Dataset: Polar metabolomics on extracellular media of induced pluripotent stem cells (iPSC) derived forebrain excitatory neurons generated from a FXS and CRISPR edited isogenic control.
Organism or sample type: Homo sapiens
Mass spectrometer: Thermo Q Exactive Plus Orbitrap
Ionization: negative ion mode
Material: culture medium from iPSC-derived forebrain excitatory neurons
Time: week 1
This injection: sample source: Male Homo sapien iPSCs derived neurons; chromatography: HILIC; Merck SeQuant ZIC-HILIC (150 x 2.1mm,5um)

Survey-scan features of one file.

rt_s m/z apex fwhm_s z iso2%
650 229.073 3.4e4 12 - -
650 121.059 3.3e4 7 - -
650 256.084 3.0e4 10 - -
650 140.071 3.0e4 6 - -
651 252.915 1.1e5 6 - -
652 134.071 9.8e4 9 - -
652 332.969 8.8e4 6 - -
652 84.019 6.1e4 7 - -
652 94.040 4.8e4 9 - -
652 119.035 4.6e4 15 - -
652 115.014 4.5e4 7 - -
652 260.873 4.4e4 6 - -
652 126.030 3.7e4 6 - -
652 112.050 3.6e4 16 - -
652 141.066 3.4e4 12 - -
652 123.038 3.2e4 6 - -
652 168.041 3.0e4 6 - -
652 270.925 2.9e4 4 - -
652 238.891 6.0e4 10 - -
653 352.959 2.1e5 8 1 7
653 136.939 1.2e5 26 - -
653 103.998 4.3e4 29 - -
653 320.828 3.3e4 4 - -
653 358.841 3.0e4 7 - -
655 134.046 2.4e5 34 - -
655 138.970 1.6e5 18 - -
655 79.956 1.5e5 7 - -
655 122.975 4.8e4 92 - -
655 352.824 3.4e4 19 - -
655 137.940 3.2e4 12 - -
656 456.809 9.4e4 15 - -
658 336.859 2.4e5 16 - -
658 218.905 1.1e5 16 - -
658 450.791 7.5e4 13 - -
658 316.861 4.8e4 13 - -
658 315.865 3.5e4 13 - -
658 570.743 3.0e4 13 - -
659 176.916 2.2e5 12 - -
659 236.884 2.0e5 11 - -
659 195.926 2.0e5 13 - -
659 254.894 9.6e4 10 - -
659 232.874 7.0e4 19 - -
659 232.883 3.4e4 12 - -
659 436.811 3.1e4 15 - -
661 314.877 5.6e4 10 - -
661 79.029 4.1e4 15 - -
661 308.048 3.6e4 20 - -
661 554.764 3.2e4 13 - -
662 96.956 2.2e5 7 - -
662 314.865 2.1e5 13 - -
662 330.842 2.0e5 13 - -
662 434.814 1.0e5 13 - -
662 196.885 7.8e4 18 - -
662 338.855 5.0e4 12 - -
662 96.970 3.9e4 9 - -
663 74.992 1.2e5 15 - -
663 259.840 8.1e4 13 - -
663 175.936 5.2e4 18 - -
663 158.054 4.2e4 18 - -
665 238.879 6.1e4 19 - -
665 104.024 4.2e4 6 - -
665 84.019 3.5e4 22 - -
665 117.055 3.5e4 44 - -
665 123.030 3.0e4 9 - -
666 152.917 9.8e4 26 - -
666 176.046 5.3e4 10 - -
666 173.008 4.3e4 9 - -
666 336.847 4.1e4 19 - -
666 254.857 4.0e4 9 - -
666 129.018 4.0e4 19 - -
666 76.003 4.0e4 16 - -
666 94.040 3.7e4 20 - -
666 317.828 3.0e4 4 - -
667 238.891 7.3e4 10 - -
667 332.969 4.1e4 6 - -
667 320.828 3.2e4 7 - -
668 252.915 1.1e5 5 - -
668 176.932 7.7e4 28 - -
668 165.019 5.2e4 50 - -
668 111.008 5.0e4 9 - -
668 260.873 3.7e4 7 - -
668 187.073 3.4e4 13 - -
668 219.088 2.9e4 13 - -
669 158.934 1.1e5 12 - -
669 192.910 6.5e4 10 - -
669 311.169 6.2e4 169 - -
669 224.906 4.3e4 10 - -
669 144.066 3.6e4 39 - -
669 163.039 3.1e4 77 - -
670 406.903 3.1e4 4 - -
671 131.090 2.0e5 125 - -
671 216.918 3.2e4 9 - -
672 96.968 2.4e5 23 - -
672 94.037 4.3e4 26 - -
674 74.992 1.9e5 10 - -
674 193.035 1.1e5 34 - -
674 110.071 3.1e4 45 - -
675 192.919 4.8e4 73 - -
675 172.070 3.8e4 13 - -
675 117.045 3.6e4 15 - -
675 201.089 3.2e4 13 - -
675 146.046 3.1e4 13 - -
675 106.980 3.0e4 7 - -
675 108.032 3.0e4 20 - -
677 117.020 1.1e5 9 - -
677 155.065 5.0e4 44 - -
677 176.046 4.0e4 6 - -
677 215.093 3.8e4 23 - -
677 263.098 3.6e4 20 - -
677 136.949 3.6e4 79 - -
677 141.066 3.6e4 16 - -
677 215.068 3.5e4 6 - -
677 297.153 3.2e4 81 - -
677 189.041 2.9e4 13 - -
678 137.046 3.9e4 28 - -
678 132.983 3.8e4 23 - -
678 79.029 3.4e4 6 - -
678 75.993 3.3e4 20 - -
680 78.958 1.5e5 13 - -
682 134.046 2.3e5 23 - -
682 151.039 3.7e4 209 - -
682 152.926 3.2e4 13 - -
684 104.024 3.4e4 9 - -
687 74.992 1.9e5 12 - -
688 96.968 2.4e5 60 - -
688 158.943 3.6e4 67 - -
688 215.057 3.1e4 16 - -
688 167.107 3.1e4 9 - -
690 140.965 6.1e4 77 - -
690 115.003 3.2e4 18 - -
691 121.040 3.0e5 17 - -
691 149.046 2.7e5 10 - -
691 160.051 2.4e5 12 - -
691 173.046 2.2e5 12 - -
691 146.035 2.0e5 16 - -
691 119.024 2.0e5 12 - -
691 184.062 2.0e5 10 - -
691 94.003 1.9e5 9 - -
691 117.020 1.9e5 6 - -
691 158.046 1.8e5 9 - -
691 214.073 1.8e5 10 - -
691 116.024 1.7e5 16 - -
691 201.078 1.6e5 12 - -
691 150.030 1.4e5 9 - -
691 147.030 1.4e5 9 - -
691 160.062 1.4e5 9 - -
691 196.062 1.4e5 10 - -
691 134.071 1.3e5 12 - -
691 228.089 1.3e5 4 1 -
691 138.030 1.3e5 7 - -
691 174.066 1.3e5 12 - -
691 166.061 1.3e5 10 - -
691 162.078 1.1e5 9 - -
691 191.057 1.1e5 10 - -
691 178.061 1.1e5 12 - -
691 205.073 9.7e4 13 - -
691 158.035 9.4e4 12 - -
691 176.045 9.2e4 6 - -
691 165.077 9.2e4 12 - -
691 137.046 9.2e4 9 - -
691 199.062 8.9e4 12 - -
691 162.030 8.4e4 12 - -
691 104.024 8.1e4 9 - -
691 164.082 8.0e4 12 - -
691 143.035 7.8e4 9 - -
691 176.057 7.7e4 10 - -
691 226.073 7.4e4 13 - -
691 123.030 7.4e4 6 - -
691 172.051 7.3e4 13 - -
691 185.046 7.2e4 15 - -
691 98.035 7.1e4 10 - -
691 170.046 6.9e4 10 - -
691 199.073 6.7e4 12 - -
691 177.041 6.7e4 10 - -
691 219.088 6.5e4 10 - -
691 182.046 6.5e4 12 - -
691 201.089 6.4e4 7 - -
691 147.055 5.9e4 12 - -
691 149.035 5.6e4 19 - -
691 119.035 5.6e4 7 - -
691 149.054 5.4e4 7 - -
691 230.068 5.3e4 7 - -
691 153.030 5.2e4 10 - -
691 93.045 5.2e4 22 - -
691 212.057 5.1e4 10 - -
691 244.084 5.1e4 8 - -
691 215.093 5.0e4 12 - -
691 97.003 4.8e4 9 - -
691 164.065 4.8e4 10 - -
691 158.054 4.7e4 16 - -
691 220.084 4.7e4 4 - -
691 187.073 4.5e4 9 - -
691 189.041 4.4e4 16 - -
691 168.041 4.3e4 6 - -
691 115.050 4.3e4 16 - -
691 144.019 4.3e4 10 - -
691 186.067 3.8e4 16 - -
691 164.057 3.8e4 6 - -
691 218.104 3.8e4 10 - -
691 95.060 3.7e4 7 - -
691 141.066 3.6e4 12 - -
691 139.014 3.6e4 6 - -
691 221.068 3.3e4 7 - -
691 127.014 3.2e4 9 - -
691 281.116 3.1e4 11 - -
691 240.100 3.0e4 4 - -
691 234.100 3.0e4 9 - -
691 238.085 2.9e4 7 - -
693 124.051 2.9e5 12 - -
693 111.019 2.7e5 64 - -
693 110.035 2.5e5 9 - -
693 120.019 1.2e5 10 - -
693 200.057 9.1e4 12 - -
693 203.093 9.1e4 15 - -
693 148.062 8.1e4 9 - -
693 241.084 7.5e4 9 - -
693 151.062 7.4e4 9 - -
693 110.043 7.2e4 9 - -
693 203.057 6.9e4 16 - -
693 135.019 6.8e4 12 - -
693 79.029 6.6e4 7 - -
693 167.057 6.2e4 34 - -
693 115.029 6.1e4 15 - -
693 217.073 5.9e4 16 - -
693 108.032 5.7e4 10 - -
693 218.068 5.2e4 10 - -
693 188.094 4.8e4 25 - -
693 190.062 4.7e4 16 - -
693 100.003 4.7e4 12 - -
693 176.941 4.6e4 74 - -
693 141.030 4.1e4 9 - -
693 126.030 3.9e4 10 - -
693 72.992 3.9e4 9 - -
693 192.077 3.8e4 10 - -
693 174.041 3.8e4 10 - -
693 160.070 3.7e4 9 - -
693 263.125 3.3e4 34 - -
693 231.088 3.1e4 7 - -
693 182.056 3.1e4 9 - -
693 187.081 3.0e4 7 - -
693 152.926 3.0e4 35 - -
694 74.992 1.8e5 16 - -
696 131.081 1.7e5 19 - -
696 196.935 5.7e4 77 - -
696 220.101 4.2e4 17 - -
696 75.993 3.9e4 7 - -
697 144.066 3.5e4 101 - -
697 164.890 3.2e4 28 - -
697 71.012 3.1e4 29 - -
697 224.916 2.9e4 69 - -
699 206.046 3.0e4 29 - -
700 265.148 3.7e4 22 - -
704 78.958 1.4e5 58 - -
704 162.959 1.3e5 80 - -
704 222.915 6.3e4 77 - -
704 77.968 4.0e4 36 - -
707 82.028 2.3e5 10 - -
707 117.020 1.0e5 9 - -
707 199.073 7.2e4 26 - -
707 172.051 6.1e4 41 - -
707 229.084 5.9e4 4 - -
707 252.100 5.2e4 3 - -
707 267.100 5.2e4 7 - -
707 190.062 4.8e4 15 - -
707 176.044 4.1e4 15 - -
707 227.105 4.1e4 4 - -
707 92.032 3.2e4 9 - -
707 234.100 3.0e4 4 - -
707 229.073 3.0e4 9 - -
709 220.084 3.7e4 4 - -
709 219.088 3.5e4 36 - -
709 211.097 3.4e4 70 - -
710 121.028 1.9e5 51 - -
710 246.930 6.0e4 73 - -
710 132.983 4.3e4 52 - -
710 76.990 3.8e4 96 - -
710 122.975 3.5e4 38 - -
712 134.046 2.3e5 20 - -
712 117.018 6.9e4 15 - -
712 180.077 4.4e4 36 - -
712 141.029 3.3e4 6 - -
712 155.045 3.0e4 10 - -
713 134.071 6.4e4 20 - -
713 144.019 3.8e4 25 - -
714 159.893 4.5e4 29 - -
716 239.871 1.5e5 49 - -
716 77.968 3.2e4 13 - -
716 234.872 2.2e5 48 - -
717 189.041 3.3e4 16 - -
719 237.871 2.6e5 51 - -
719 134.046 2.4e5 7 - -
719 165.074 4.3e4 10 - -
719 153.030 3.0e4 12 - -
720 238.870 2.9e5 48 - -
720 156.894 4.1e4 113 - -
720 172.976 3.7e4 76 - -
722 242.873 1.6e5 50 - -
722 236.870 1.5e5 48 - -
722 160.892 5.4e4 23 - -
722 199.133 3.0e4 81 - -
723 126.935 3.0e5 6 - -
723 124.051 2.1e5 41 - -
723 176.046 6.0e4 7 - -
723 230.105 5.8e4 15 - -
723 91.039 4.3e4 61 - -
723 197.058 3.9e4 6 - -
723 104.024 3.8e4 22 - -
723 174.041 3.8e4 12 - -
723 149.082 3.8e4 9 - -
723 207.088 3.7e4 16 - -
723 238.949 3.4e4 68 - -
723 215.068 3.4e4 15 - -
723 227.093 3.1e4 4 - -
723 140.977 3.1e4 80 - -
723 161.893 3.1e4 12 - -
723 95.060 3.0e4 15 - -
723 141.030 2.9e4 12 - -
725 117.020 9.4e4 16 - -
725 134.071 6.9e4 9 - -
725 143.035 5.4e4 26 - -
725 137.046 5.0e4 7 - -
725 122.966 4.7e4 90 - -
725 197.083 4.1e4 9 - -
725 201.089 4.1e4 9 - -
725 146.046 4.1e4 15 - -
725 212.057 4.0e4 20 - -
725 172.070 4.0e4 25 - -
725 215.093 3.3e4 32 - -
725 186.067 3.0e4 17 - -
726 74.992 2.0e5 22 - -
726 254.926 4.3e4 36 - -
726 79.029 3.6e4 20 - -
726 122.071 3.0e4 7 - -
728 262.908 4.7e4 75 - -
729 75.993 3.2e4 39 - -
729 152.926 3.0e4 22 - -
730 228.932 6.3e4 74 - -
732 147.055 3.7e4 13 - -
732 115.029 3.1e4 12 - -
732 146.046 3.0e4 15 - -
733 82.029 2.8e5 35 - -
733 134.071 5.5e4 16 - -
733 224.094 5.0e4 13 - -
733 79.029 4.5e4 6 - -
733 76.003 4.4e4 33 - -
733 94.040 4.2e4 6 - -
733 119.034 3.6e4 19 - -
733 123.030 3.2e4 29 - -
735 180.957 1.1e5 77 - -
735 188.954 5.8e4 77 - -
735 176.082 4.4e4 20 - -
735 125.899 3.4e4 7 - -
736 148.961 7.1e4 79 - -
738 134.046 2.4e5 20 - -
739 229.084 4.4e4 6 - -
741 126.935 2.8e5 6 - -
741 115.014 3.2e4 12 - -
742 219.175 3.2e4 9 - -
742 207.139 2.9e4 30 - -
744 88.969 4.3e4 16 - -
745 170.942 2.6e5 16 - -
745 74.992 1.9e5 94 - -
745 125.899 4.8e4 10 - -
748 96.968 2.0e5 9 - -
748 152.001 6.7e4 196 - -
748 118.004 3.2e4 7 - -
751 134.046 2.4e5 9 - -
751 77.968 3.2e4 45 - -
752 111.019 2.5e5 23 - -
752 87.044 2.3e5 86 - -
752 116.906 2.3e5 215 - -
752 75.007 1.5e5 25 - -
752 82.040 1.5e5 16 - -
752 190.073 1.1e5 14 - -
752 184.062 1.0e5 19 - -
752 117.020 8.3e4 13 - -
752 94.003 8.2e4 13 - -
752 161.082 7.3e4 16 - -
752 134.071 6.8e4 25 - -
752 147.030 6.4e4 14 - -
752 174.078 6.2e4 16 - -
752 160.062 5.9e4 13 - -
752 148.062 5.5e4 12 - -
752 169.051 5.3e4 16 - -
752 176.046 4.9e4 10 - -
752 172.051 4.7e4 17 - -
752 211.073 4.7e4 13 - -
752 72.008 4.4e4 10 - -
752 137.046 4.3e4 13 - -
752 115.050 3.9e4 7 - -
752 100.003 3.8e4 13 - -
752 84.019 3.7e4 10 - -
752 151.062 3.7e4 13 - -
752 155.045 3.6e4 7 - -
752 104.024 3.5e4 12 - -
752 126.030 3.5e4 10 - -
752 215.093 3.4e4 9 - -
752 182.046 3.4e4 13 - -
752 141.066 3.4e4 17 - -
752 123.030 3.4e4 14 - -
